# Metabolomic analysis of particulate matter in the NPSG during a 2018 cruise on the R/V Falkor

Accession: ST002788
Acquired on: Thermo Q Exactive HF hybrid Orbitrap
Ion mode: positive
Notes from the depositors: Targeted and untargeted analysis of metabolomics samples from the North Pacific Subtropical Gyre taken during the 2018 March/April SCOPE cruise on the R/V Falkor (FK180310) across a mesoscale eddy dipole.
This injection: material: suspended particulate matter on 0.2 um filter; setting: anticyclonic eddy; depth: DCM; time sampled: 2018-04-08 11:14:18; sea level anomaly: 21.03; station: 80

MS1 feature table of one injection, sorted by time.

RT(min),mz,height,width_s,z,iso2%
11.40,95.049,7.6e4,10,-,-
11.40,184.105,4.3e4,12,-,-
11.42,153.091,2.6e5,479,-,-
11.42,320.170,8.2e4,206,-,-
11.42,315.180,5.5e4,86,-,-
11.42,438.270,4.8e4,21,-,-
11.42,313.143,4.5e4,9,-,-
11.42,97.040,4.0e4,11,-,-
11.43,179.997,5.1e4,24,-,-
11.43,179.054,5.0e4,5,-,-
11.43,287.149,4.5e4,25,-,-
11.43,501.914,3.9e4,10,-,-
11.45,274.201,5.5e4,181,-,-
11.45,114.956,3.7e4,17,-,-
11.46,227.082,1.2e5,12,-,-
11.46,131.070,8.7e4,205,-,-
11.46,318.155,4.1e4,65,-,-
11.46,226.107,4.0e4,8,-,-
11.46,404.228,3.9e4,10,-,-
11.48,226.021,1.8e5,192,-,-
11.48,292.175,1.6e5,197,-,-
11.48,261.133,5.0e4,45,-,-
11.48,186.055,4.7e4,6,-,-
11.48,190.957,3.9e4,21,-,-
11.49,350.217,1.5e5,194,-,-
11.49,215.128,1.4e5,437,-,-
11.49,185.117,1.1e5,213,-,-
11.49,255.159,9.5e4,275,-,-
11.49,186.113,9.3e4,359,-,-
11.49,187.144,6.3e4,35,-,-
11.49,149.133,5.2e4,135,-,-
11.49,109.076,5.2e4,196,-,-
11.49,143.107,4.4e4,73,-,-
11.49,166.144,4.1e4,11,-,-
11.51,202.180,2.2e5,221,-,-
11.51,179.107,2.0e5,408,-,-
11.51,181.122,1.9e5,473,-,-
11.51,194.118,1.8e5,513,-,-
11.51,167.107,1.7e5,463,-,-
11.51,181.170,1.6e5,259,-,-
11.51,198.997,1.4e5,5,-,-
11.51,392.228,1.2e5,203,-,-
11.51,135.081,1.0e5,140,-,-
11.51,316.212,8.9e4,195,-,-
11.51,177.127,8.1e4,294,-,-
11.51,151.148,8.1e4,197,-,-
11.51,266.223,7.6e4,188,-,-
11.51,330.191,6.5e4,131,-,-
11.51,138.055,5.7e4,27,-,-
11.51,179.143,5.7e4,92,-,-
11.51,172.116,5.3e4,23,-,-
11.51,175.112,5.2e4,4,-,-
11.51,196.133,5.2e4,156,-,-
11.51,366.249,4.7e4,69,-,-
11.51,222.149,4.6e4,15,-,-
11.51,153.102,4.4e4,8,-,-
11.51,336.326,3.7e4,10,-,-
11.51,327.180,3.7e4,6,-,-
11.52,226.180,6.8e4,160,-,-
11.54,191.107,4.9e4,67,-,-
11.54,111.039,4.9e4,15,-,-
11.54,383.400,4.3e4,12,-,-
11.54,83.050,4.2e4,13,-,-
11.54,278.212,4.0e4,16,-,-
11.54,354.940,3.9e4,16,-,-
11.55,223.057,5.7e4,18,-,-
11.55,244.191,4.3e4,7,-,-
11.55,152.082,3.9e4,5,-,-
11.57,198.009,5.6e4,22,-,-
11.57,414.981,4.9e4,19,-,-
11.57,448.254,3.8e4,9,-,-
11.57,192.102,3.5e4,18,-,-
11.57,156.983,3.5e4,7,-,-
11.58,93.070,1.3e5,475,-,-
11.58,246.134,6.3e4,169,-,-
11.58,264.181,5.4e4,122,-,-
11.58,198.149,5.0e4,39,-,-
11.58,139.087,4.1e4,20,-,-
11.58,300.181,3.5e4,6,-,-
11.58,106.038,3.5e4,18,-,-
11.60,142.054,1.9e5,195,-,-
11.60,364.233,1.6e5,193,-,-
11.60,165.064,9.8e4,86,-,-
11.60,113.096,5.6e4,76,-,-
11.60,251.128,5.2e4,87,-,-
11.60,279.159,4.7e4,12,-,-
11.60,183.035,4.1e4,9,-,-
11.60,203.092,4.1e4,13,-,-
11.61,173.031,6.7e4,13,-,-
11.61,112.051,5.6e4,156,-,-
11.61,178.123,4.9e4,25,-,-
11.61,287.149,4.9e4,35,-,-
11.61,115.557,4.6e4,13,-,-
11.61,331.175,3.8e4,10,-,-
11.61,434.275,3.6e4,13,-,-
11.63,199.181,4.5e4,16,-,-
11.66,422.238,4.1e4,11,-,-
11.68,83.536,4.9e4,8,-,-
11.68,160.097,4.4e4,34,-,-
11.71,187.097,9.1e4,353,-,-
